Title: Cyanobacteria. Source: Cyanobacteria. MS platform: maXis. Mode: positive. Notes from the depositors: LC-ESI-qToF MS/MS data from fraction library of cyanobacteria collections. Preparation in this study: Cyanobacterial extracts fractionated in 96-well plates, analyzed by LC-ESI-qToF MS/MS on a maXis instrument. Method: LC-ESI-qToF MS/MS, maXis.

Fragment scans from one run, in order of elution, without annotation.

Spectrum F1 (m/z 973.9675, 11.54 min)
m/z (Th)  abundance
158.920  8
226.885  42
270.910  5
294.853  10
302.108  5
362.818  17
430.787  11
463.180  5
494.417  100
495.421  36
496.424  13
524.448  6
557.075  8
566.727  7
573.079  8
587.091  10
589.157  5
616.093  7
634.684  7
702.648  14
770.629  16
838.594  12
867.253  7
903.306  5
906.544  6
970.473  5
971.247  19
972.278  11

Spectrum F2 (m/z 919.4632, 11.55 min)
m/z (Th)  abundance
226.816  52
362.708  27
438.239  25
464.943  21
502.940  66
503.941  22
519.943  24
523.285  38
530.918  23
534.912  43
538.956  22
551.939  22
558.900  27
590.900  100
591.906  86
592.910  27
608.900  34
650.478  24
676.884  39
677.883  27
832.050  56
833.055  39
875.042  41
901.006  42
902.006  39
917.010  34
917.083  43
917.148  26

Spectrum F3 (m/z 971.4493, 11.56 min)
m/z (Th)  abundance
134.923  6
147.036  6
158.870  7
216.992  6
226.815  38
242.777  6
358.291  6
362.709  15
374.022  6
452.239  8
466.254  17
494.268  100
495.271  38
498.529  7
522.280  13
523.299  6
586.907  11
614.885  9
615.892  9
673.854  8
702.439  11
838.344  13
863.305  9
906.285  10
952.997  8
967.109  6
967.999  7
968.105  7

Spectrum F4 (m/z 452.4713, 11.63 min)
m/z (Th)  abundance
139.066  75
158.869  77
181.883  66
184.781  57
197.916  66
220.983  72
228.143  100
231.953  95
254.126  72
282.145  92
284.155  79
294.681  72
299.133  66
316.961  72
342.692  79
370.793  57
370.932  74
384.962  66
405.034  66
450.035  75

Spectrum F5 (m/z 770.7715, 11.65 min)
m/z (Th)  abundance
158.870  7
204.979  6
226.815  100
227.816  8
252.957  6
258.921  5
270.157  6
362.711  25
364.993  5
430.652  22
431.663  6
432.660  5
466.260  5
498.602  31
499.599  11
506.837  5
513.117  5
563.080  7
565.178  5
566.544  14
567.550  8
589.559  5
590.002  6
634.493  30
689.010  5
703.955  5
706.977  6
734.580  5

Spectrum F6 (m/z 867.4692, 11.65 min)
m/z (Th)  abundance
110.971  39
140.975  25
158.869  44
182.954  57
183.005  27
210.962  32
226.816  100
254.967  29
315.005  31
317.997  26
342.967  37
343.015  57
343.980  41
359.004  27
372.977  29
387.017  32
403.000  34
404.003  37
416.994  26
431.017  60
498.604  25
566.547  33
592.940  32
710.007  40
737.026  23
752.026  78
753.029  61
754.034  27

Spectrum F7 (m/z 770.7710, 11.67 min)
m/z (Th)  abundance
158.868  30
194.921  7
200.845  7
226.814  100
227.812  6
227.840  6
228.816  7
294.769  8
317.748  6
362.709  29
364.724  7
404.665  6
413.007  7
416.751  8
430.657  29
445.052  6
498.600  19
499.611  6
556.370  6
566.547  23
627.962  6
634.496  20
635.928  6
638.604  6
703.088  6
703.438  6
724.293  7
768.298  6

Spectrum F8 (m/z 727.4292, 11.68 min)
m/z (Th)  abundance
119.012  9
149.974  10
158.865  9
165.987  9
226.817  36
249.914  10
252.727  16
258.010  9
312.103  9
318.014  9
320.668  15
362.714  9
430.655  9
431.014  9
481.148  9
486.587  9
591.177  11
628.167  14
656.972  12
680.977  8
685.022  100
686.023  58
687.021  19
688.055  11
694.514  9
699.087  9
724.394  11
724.560  11

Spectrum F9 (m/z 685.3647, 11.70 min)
m/z (Th)  abundance
158.866  52
209.006  31
226.813  88
289.067  31
298.755  32
301.004  39
306.015  33
308.991  31
362.709  100
404.682  37
430.655  72
455.478  36
494.268  39
545.162  33
581.070  32
614.700  41
617.213  37
619.206  31
620.028  32
620.150  63
621.153  42
651.518  32
665.049  69
681.116  33
682.074  40
683.012  69
683.147  32
683.210  33

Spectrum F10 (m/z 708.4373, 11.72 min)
m/z (Th)  abundance
147.029  7
158.868  7
226.818  20
229.817  7
316.858  6
334.744  6
369.660  7
382.907  10
383.911  8
430.651  6
438.935  17
466.253  8
494.969  100
495.972  40
496.972  7
509.286  6
550.995  52
552.002  31
607.020  17
608.032  10
621.014  7
663.054  85
664.059  29
665.222  6
705.037  7
705.181  6
705.732  6
706.065  11

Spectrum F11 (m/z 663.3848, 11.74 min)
m/z (Th)  abundance
158.871  16
256.816  11
320.690  12
327.883  11
362.708  24
382.909  26
438.936  70
439.935  19
456.561  13
473.214  14
480.880  12
494.968  100
495.261  12
495.969  42
496.969  18
505.275  15
520.295  12
550.996  33
551.996  21
553.017  12
592.138  11
592.474  12
595.994  11
607.028  46
608.019  13
634.484  11
648.302  13
661.052  14

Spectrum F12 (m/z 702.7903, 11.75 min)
m/z (Th)  abundance
134.971  7
158.868  49
191.009  7
193.062  8
216.760  9
226.814  94
282.760  7
290.787  8
362.705  35
428.676  8
430.655  83
432.657  8
438.933  11
479.971  10
494.965  16
498.598  15
550.996  15
566.544  14
571.043  7
607.020  12
632.206  8
663.049  12
669.559  7
698.051  9
698.570  8
700.108  7
700.199  8
700.988  100

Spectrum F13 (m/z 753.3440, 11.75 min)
m/z (Th)  abundance
94.009  10
158.870  4
169.028  4
208.985  5
216.789  3
226.817  16
362.704  4
363.714  3
364.902  4
374.006  4
385.038  3
449.048  3
513.004  4
522.300  3
680.276  4
685.020  100
686.024  62
687.024  29
703.022  3
708.226  3
708.948  16
709.955  15
710.945  11
711.125  4
711.967  10
749.160  3
751.116  6
751.236  4

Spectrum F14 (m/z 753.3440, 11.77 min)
m/z (Th)  abundance
90.036  3
94.010  9
158.873  3
226.815  4
242.790  3
265.039  3
276.782  3
294.771  3
362.711  4
391.048  3
413.000  3
463.143  3
532.176  3
576.089  3
603.224  3
684.824  3
685.022  100
686.025  43
687.030  8
688.023  3
692.936  4
703.026  4
708.954  15
709.959  14
710.950  13
711.951  8
749.060  4
750.082  3

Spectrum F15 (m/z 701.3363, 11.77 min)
m/z (Th)  abundance
90.923  12
152.995  8
158.870  47
178.966  7
226.814  100
228.818  11
255.155  9
360.932  11
362.708  24
428.730  7
430.652  89
431.652  8
498.600  29
566.557  24
621.049  10
627.475  8
632.868  8
635.062  9
641.152  8
682.510  8
697.130  8
698.063  41
698.215  11
698.566  27
698.983  8
699.068  22
699.246  13
699.552  9

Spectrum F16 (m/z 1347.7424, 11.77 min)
m/z (Th)  abundance
158.872  2
226.816  4
430.655  2
685.023  100
686.026  28
687.034  8
688.032  3
703.011  4
1000.157  2

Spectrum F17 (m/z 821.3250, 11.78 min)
m/z (Th)  abundance
147.161  4
156.822  4
157.999  4
158.867  5
160.037  5
161.011  7
162.013  9
163.025  4
164.045  4
226.815  14
362.705  6
378.672  5
414.015  4
488.044  9
488.529  5
492.022  4
492.507  4
492.989  6
494.974  5
515.577  4
546.640  4
639.214  4
685.024  100
686.026  53
687.032  11
706.397  4
736.065  4
819.095  5

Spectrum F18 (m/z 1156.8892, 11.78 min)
m/z (Th)  abundance
179.126  4
226.816  24
227.816  4
294.767  5
313.983  4
362.706  6
390.932  5
430.654  8
491.263  4
493.202  4
494.036  5
494.267  100
494.783  4
495.272  22
495.363  7
496.265  6
498.598  16
521.179  4
551.002  4
642.109  4
670.997  4
685.033  6
686.021  7
753.998  4
772.700  4
802.881  4
826.265  5
1090.154  4

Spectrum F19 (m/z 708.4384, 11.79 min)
m/z (Th)  abundance
129.954  2
135.014  2
226.884  4
242.854  2
326.977  3
383.024  5
439.072  17
440.072  9
441.074  2
495.117  82
496.121  33
497.119  6
506.982  4
551.163  50
552.164  17
607.208  26
608.212  7
663.254  100
664.258  50
665.260  20
666.267  5
704.211  2
705.263  4
705.949  2

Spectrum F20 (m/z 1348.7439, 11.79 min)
m/z (Th)  abundance
226.884  5
362.812  3
430.787  2
430.835  2
459.497  2
566.719  5
623.023  3
685.229  100
686.234  64
686.626  3
686.829  3
687.235  17
687.444  2
688.234  3
703.071  2
703.251  4
726.241  3
727.243  3
945.323  2
1110.462  3
1153.896  2
1335.706  2

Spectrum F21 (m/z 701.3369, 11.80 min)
m/z (Th)  abundance
151.032  7
158.916  29
159.924  10
215.954  7
226.883  66
228.895  7
294.852  7
318.984  6
339.210  7
362.817  24
363.813  6
372.175  6
430.786  100
431.788  18
491.240  6
495.108  6
498.750  16
531.166  6
564.291  7
566.729  20
576.712  7
685.226  20
686.240  13
698.267  21
698.426  8
698.784  26
699.278  15
699.780  11

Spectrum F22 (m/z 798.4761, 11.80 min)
m/z (Th)  abundance
133.037  20
134.082  10
136.071  100
137.071  35
141.068  7
158.920  7
226.883  36
253.063  8
265.887  7
294.858  9
320.770  8
339.152  8
356.932  7
408.089  7
411.060  7
430.782  13
437.202  8
466.172  7
474.120  7
478.788  7
498.752  17
566.717  11
685.231  7
686.234  13
687.233  9
795.298  10
795.367  9
796.327  7

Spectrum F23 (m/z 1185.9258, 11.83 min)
m/z (Th)  abundance
158.912  5
226.883  17
232.910  8
258.037  6
362.827  6
391.007  6
445.301  6
498.058  6
498.751  10
516.673  7
520.996  7
522.441  100
523.445  45
524.449  8
550.987  7
573.073  6
583.800  8
588.188  5
619.032  5
685.227  7
686.227  7
687.252  6
915.245  6
990.435  8
1000.428  6
1050.615  6
1070.258  7
1152.641  6

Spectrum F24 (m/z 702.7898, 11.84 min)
m/z (Th)  abundance
122.948  5
134.964  4
136.092  5
158.918  18
159.071  5
200.893  5
226.885  63
294.847  7
362.817  50
430.787  100
431.787  12
432.790  5
466.390  7
495.118  13
498.754  10
499.752  7
551.157  4
553.213  5
566.721  16
567.726  7
602.655  5
663.259  23
670.778  5
698.778  13
699.286  29
699.344  7
700.059  5
701.199  80

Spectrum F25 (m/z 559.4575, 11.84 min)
m/z (Th)  abundance
106.007  59
218.856  49
226.883  65
269.863  53
281.213  72
294.857  64
307.129  55
344.707  46
352.795  54
358.054  59
362.819  38
421.767  53
505.954  47
513.252  54
516.353  54
524.194  58
555.665  47
556.304  100
556.376  33
556.427  45
557.301  63

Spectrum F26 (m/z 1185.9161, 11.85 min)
m/z (Th)  abundance
226.883  16
227.884  7
361.923  9
362.825  7
404.817  8
430.799  6
438.722  6
441.799  6
488.898  7
518.144  7
522.441  100
523.443  49
523.494  7
524.445  12
527.465  6
530.687  7
540.845  6
634.698  12
688.250  8
703.675  8
782.501  7
892.667  6
906.605  6
970.459  8
1067.125  6
1123.035  7
1154.758  7
1184.217  7

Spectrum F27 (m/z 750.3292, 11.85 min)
m/z (Th)  abundance
166.975  11
226.884  10
254.201  9
331.042  9
379.806  10
430.779  16
466.393  14
607.137  12
620.271  11
656.918  10
685.229  100
686.233  86
687.239  10
693.148  11
694.186  11
709.166  92
710.170  41
711.093  11
711.167  67
712.163  24
713.158  18
713.892  10
746.620  10
747.308  10
747.350  9
747.627  17
748.356  14
748.642  18

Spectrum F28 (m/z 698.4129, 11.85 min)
m/z (Th)  abundance
158.918  15
165.040  9
226.847  9
226.882  100
263.083  11
263.909  9
292.870  10
294.853  10
302.136  9
311.194  13
362.816  39
363.822  9
422.757  10
430.788  44
431.163  9
444.760  9
492.724  9
498.750  32
529.825  12
530.742  9
558.698  15
560.127  9
566.718  43
634.583  10
634.678  21
673.889  12
696.252  11
696.457  13

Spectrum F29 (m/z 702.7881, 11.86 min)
m/z (Th)  abundance
158.927  8
158.964  55
178.191  10
226.952  94
231.109  8
362.926  41
430.913  100
439.203  10
439.520  8
451.088  8
465.472  8
495.264  22
498.897  28
499.910  28
551.331  9
566.890  30
567.893  16
632.929  8
634.879  9
635.889  9
663.448  14
670.478  8
685.420  9
698.980  22
699.479  11
699.641  10
699.744  9
700.520  8

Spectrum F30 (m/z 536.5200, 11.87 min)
m/z (Th)  abundance
109.101  36
158.961  50
226.950  42
233.235  36
248.049  34
262.077  35
262.256  34
266.279  45
271.981  38
282.280  34
283.281  52
284.294  53
284.328  32
308.813  41
452.484  38
465.811  36
478.527  40
492.550  52
494.518  33
508.363  34
513.558  33
516.478  48
532.845  50
533.829  45
534.192  39
534.493  100
534.556  52
534.836  49

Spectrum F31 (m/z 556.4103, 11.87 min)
m/z (Th)  abundance
158.970  49
216.922  42
226.947  31
229.144  36
270.111  27
282.975  25
296.337  29
352.895  30
362.946  38
411.911  41
430.907  31
455.706  34
488.485  36
489.810  36
492.539  28
494.599  31
498.288  26
498.896  34
508.547  27
509.553  25
516.508  27
524.369  48
553.356  40
553.389  64
553.609  38
554.386  100
554.586  26
554.860  45

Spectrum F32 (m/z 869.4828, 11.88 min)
m/z (Th)  abundance
150.089  9
226.952  100
227.950  13
242.109  9
280.150  9
294.937  13
299.146  13
308.181  10
315.131  11
343.170  13
344.174  13
345.165  9
362.927  23
419.200  9
430.917  28
431.281  12
431.911  10
438.345  9
512.301  9
522.607  10
566.885  20
702.868  12
709.412  11
752.497  19
753.482  10
865.617  11
867.577  17
867.682  14

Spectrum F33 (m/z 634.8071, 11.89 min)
m/z (Th)  abundance
53.000  10
115.913  9
158.964  59
226.951  100
228.948  9
236.204  10
254.286  9
294.940  9
313.365  11
326.303  9
362.925  96
363.931  14
412.153  11
430.913  62
431.925  9
432.926  9
498.900  12
512.567  9
535.462  9
550.428  10
566.891  15
567.878  11
586.478  11
631.436  16
631.535  13
632.419  14
632.539  16
632.908  9

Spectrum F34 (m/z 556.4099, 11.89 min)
m/z (Th)  abundance
158.967  38
173.133  30
200.953  48
216.920  57
282.988  33
298.313  28
311.292  40
332.264  26
352.897  30
353.895  26
410.224  31
420.876  45
444.330  29
446.064  30
488.098  26
516.508  62
517.512  28
519.341  37
527.773  28
534.463  29
536.530  36
553.372  100
553.419  30
553.879  30
554.377  38
554.450  33
554.581  29
554.885  45

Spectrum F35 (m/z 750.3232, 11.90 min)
m/z (Th)  abundance
158.965  7
174.019  9
177.117  7
226.952  21
227.125  7
235.135  7
341.217  7
361.311  6
362.928  16
436.962  6
447.886  9
494.559  22
499.376  6
514.432  7
559.832  6
685.432  49
686.437  13
686.481  6
687.434  11
697.174  6
709.377  100
710.381  30
711.380  40
712.382  19
746.840  37
747.402  6
747.530  8
747.849  29

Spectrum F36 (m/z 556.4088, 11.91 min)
m/z (Th)  abundance
135.015  42
158.915  100
200.890  41
215.055  43
216.857  41
226.882  39
242.207  40
255.211  55
257.188  39
270.208  43
284.227  47
296.235  42
311.195  46
352.945  42
399.158  52
482.488  54
516.367  88
517.385  40
518.367  49
520.135  47
553.215  83
553.312  43
553.437  59
553.715  40
553.756  66
554.215  69
554.384  79
554.707  54

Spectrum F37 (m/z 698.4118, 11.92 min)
m/z (Th)  abundance
126.868  10
132.947  12
146.074  14
207.035  11
220.162  9
220.868  9
226.833  11
226.885  100
227.885  12
288.821  10
294.854  9
311.199  9
352.785  10
362.818  21
430.148  9
430.784  93
466.393  14
487.092  12
494.895  9
498.751  28
566.719  39
589.189  9
591.233  9
592.458  9
627.193  11
665.205  9
696.727  11
698.415  10

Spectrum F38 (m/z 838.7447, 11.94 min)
m/z (Th)  abundance
158.868  17
165.031  7
172.980  11
226.814  100
227.815  10
249.793  7
267.992  6
268.807  7
271.825  7
294.760  14
302.015  8
362.705  27
401.721  6
430.652  11
498.597  15
537.639  7
566.550  24
567.564  6
613.530  7
634.495  21
635.526  7
702.435  36
770.385  9
805.334  7
834.128  8
835.113  7
837.043  7
837.094  10

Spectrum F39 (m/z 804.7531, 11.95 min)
m/z (Th)  abundance
146.030  100
147.030  20
158.873  9
190.024  11
226.816  50
250.942  11
278.042  10
297.126  10
311.066  9
324.899  11
362.705  38
363.705  9
430.653  21
434.983  9
467.247  9
498.597  20
505.031  12
522.285  10
566.541  12
577.999  11
594.940  10
634.486  11
661.036  9
702.427  13
785.079  9
802.220  11
803.142  26
803.219  9

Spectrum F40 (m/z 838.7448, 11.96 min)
m/z (Th)  abundance
83.946  5
111.123  8
132.956  5
158.917  12
163.894  7
210.990  5
226.882  100
227.888  5
283.135  5
294.848  6
310.160  5
350.054  5
362.817  20
367.680  7
423.075  5
429.170  6
430.786  13
467.159  7
498.751  13
546.207  5
566.719  34
567.719  7
624.629  5
634.681  15
635.689  6
702.652  14
770.612  15
835.369  6

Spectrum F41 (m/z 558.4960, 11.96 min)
m/z (Th)  abundance
169.115  27
188.939  31
218.846  30
226.880  61
236.935  26
258.994  27
313.180  34
330.149  26
352.788  40
357.087  31
361.140  39
404.149  32
418.956  29
422.833  28
458.224  36
461.227  26
477.832  29
492.662  29
493.333  28
512.206  34
516.352  68
517.347  28
548.702  34
555.173  47
555.268  43
555.369  46
556.309  100
556.962  28

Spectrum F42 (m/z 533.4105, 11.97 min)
m/z (Th)  abundance
102.063  22
129.947  20
158.916  45
164.960  20
173.045  22
226.882  100
228.886  22
256.184  42
262.170  25
270.233  23
284.213  41
285.211  23
294.843  35
316.700  28
323.194  30
328.892  21
332.854  22
334.195  24
336.239  23
362.806  24
415.198  22
420.220  21
430.786  26
435.200  21
463.267  21
530.363  68
531.276  27
531.374  64

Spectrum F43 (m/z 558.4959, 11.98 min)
m/z (Th)  abundance
82.066  49
158.964  39
217.118  34
218.919  32
226.953  86
294.942  41
302.134  37
353.096  34
362.915  35
406.086  39
420.882  69
422.882  35
459.283  32
490.461  75
491.367  38
504.898  34
506.254  35
515.410  33
516.507  60
522.454  35
555.433  35
555.584  48
555.845  42
556.466  100
556.534  56
556.578  52
556.849  33
558.496  35

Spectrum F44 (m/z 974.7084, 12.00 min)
m/z (Th)  abundance
226.952  100
226.996  7
227.957  18
287.225  7
315.094  7
327.253  7
362.926  38
422.878  7
430.913  47
466.538  9
467.536  8
498.892  8
517.304  7
566.888  13
567.382  8
599.099  9
634.884  21
666.832  7
702.863  20
704.868  11
737.513  7
770.846  15
838.836  36
873.326  7
906.818  10
907.812  9
971.692  10
972.681  9

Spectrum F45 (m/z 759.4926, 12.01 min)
m/z (Th)  abundance
145.066  26
158.965  50
226.952  60
235.126  26
294.938  29
388.853  26
423.211  27
430.916  62
435.322  27
451.081  29
467.377  25
488.877  38
489.877  32
519.383  33
522.593  47
535.313  36
598.827  26
620.522  26
647.454  100
649.453  41
660.793  26
693.485  29
727.506  31
729.464  36
756.524  76
756.686  32
757.026  89
757.535  93

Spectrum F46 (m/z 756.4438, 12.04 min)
m/z (Th)  abundance
200.964  26
226.952  63
242.926  26
253.068  36
283.066  28
301.170  29
319.255  31
390.389  32
444.366  31
453.162  29
498.933  32
535.349  28
536.219  26
576.433  26
648.476  29
670.470  27
676.543  26
685.436  100
686.434  52
692.824  31
710.278  29
711.373  71
712.375  40
713.362  36
752.634  32
753.436  45
753.725  36
754.557  29

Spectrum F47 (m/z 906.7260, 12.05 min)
m/z (Th)  abundance
75.991  7
158.965  18
226.951  100
294.942  9
362.926  28
363.932  9
430.913  18
439.201  6
459.219  8
460.226  9
493.253  7
498.904  13
505.221  8
520.246  10
521.260  7
536.573  12
566.885  25
634.877  12
635.871  12
702.856  12
703.859  10
770.849  34
825.530  11
826.528  8
885.553  16
886.555  7
903.561  31
904.560  31

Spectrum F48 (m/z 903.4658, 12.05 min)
m/z (Th)  abundance
226.951  100
289.141  8
294.936  11
349.200  9
362.927  53
430.911  17
459.215  8
460.226  14
492.249  8
498.901  22
520.239  16
536.574  9
537.573  8
538.337  8
566.894  23
606.291  11
634.874  22
702.870  28
770.848  25
825.531  14
826.530  12
827.530  8
869.582  8
885.553  37
886.560  16
887.546  8
901.551  10
901.665  9

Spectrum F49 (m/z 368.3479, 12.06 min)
m/z (Th)  abundance
102.094  60
130.120  48
135.060  37
166.078  38
179.085  39
232.974  41
243.098  44
253.305  35
300.090  44
301.175  100
315.310  44
332.215  42
352.323  44

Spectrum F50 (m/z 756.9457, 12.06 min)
m/z (Th)  abundance
216.930  53
226.950  100
227.958  33
235.067  33
253.068  61
282.939  32
313.120  34
352.891  32
358.283  30
414.850  28
425.897  33
430.915  42
443.285  33
491.347  34
498.896  33
504.394  28
525.273  29
569.475  29
647.443  85
648.459  42
685.435  65
687.565  29
689.531  36
698.645  29
712.374  41
713.384  35
745.764  41
753.620  42

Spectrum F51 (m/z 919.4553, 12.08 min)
m/z (Th)  abundance
226.949  43
242.926  22
362.928  31
430.912  23
477.262  29
480.019  17
492.247  18
503.240  100
504.251  31
506.253  24
531.234  26
532.233  22
536.261  19
559.234  20
560.238  20
563.256  32
564.266  21
579.276  18
591.257  63
592.256  42
593.270  18
607.259  20
651.283  18
659.274  34
677.298  54
678.297  18
678.336  20
917.579  24
